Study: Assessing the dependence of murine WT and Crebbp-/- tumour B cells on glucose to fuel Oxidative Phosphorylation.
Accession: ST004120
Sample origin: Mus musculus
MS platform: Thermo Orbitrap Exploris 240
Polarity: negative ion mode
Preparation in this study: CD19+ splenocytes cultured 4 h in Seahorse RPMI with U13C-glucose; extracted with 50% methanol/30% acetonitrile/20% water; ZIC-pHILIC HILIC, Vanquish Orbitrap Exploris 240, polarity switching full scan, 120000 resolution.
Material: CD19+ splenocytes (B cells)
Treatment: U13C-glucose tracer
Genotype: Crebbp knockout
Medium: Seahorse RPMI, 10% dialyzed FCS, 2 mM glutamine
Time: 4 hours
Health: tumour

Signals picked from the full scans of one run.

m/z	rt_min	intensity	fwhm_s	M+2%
355.984	6.69	7.1e4	18	-
329.483	6.69	6.8e4	19	-
125.946	6.69	6.7e4	19	-
199.954	6.69	6.4e4	30	-
697.330	6.69	6.4e4	18	-
641.664	6.69	5.9e4	15	-
288.877	6.69	5.3e4	21	-
100.971	6.69	5.1e4	22	-
765.338	6.69	5.0e4	9	-
786.002	6.69	4.5e4	6	-
123.048	6.69	4.5e4	23	-
552.659	6.69	4.5e4	15	-
160.842	6.69	3.9e4	8	-
659.331	6.69	3.8e4	15	-
112.999	6.70	3.9e5	19	-
195.976	6.70	3.2e5	20	-
183.082	6.70	2.8e5	17	-
197.973	6.70	1.8e5	19	-
87.973	6.70	1.6e5	19	-
836.675	6.70	1.1e5	12	-
127.015	6.70	1.1e5	28	-
837.341	6.70	1.0e5	13	-
783.006	6.70	9.2e4	14	-
693.336	6.70	8.0e4	17	-
642.995	6.70	7.0e4	13	-
497.659	6.70	6.9e4	10	-
123.949	6.70	6.4e4	19	-
328.484	6.70	6.0e4	17	-
515.992	6.70	5.9e4	16	-
463.987	6.70	5.5e4	12	-
126.056	6.70	4.8e4	139	-
660.663	6.70	4.6e4	13	-
697.995	6.70	4.5e4	15	-
500.321	6.70	4.4e4	12	-
365.246	6.70	4.1e4	9	-
156.030	6.70	4.0e4	18	-
768.000	6.70	3.9e4	9	-
128.010	6.70	3.8e4	16	-
500.987	6.70	3.8e4	14	-
678.996	6.70	3.7e4	14	-
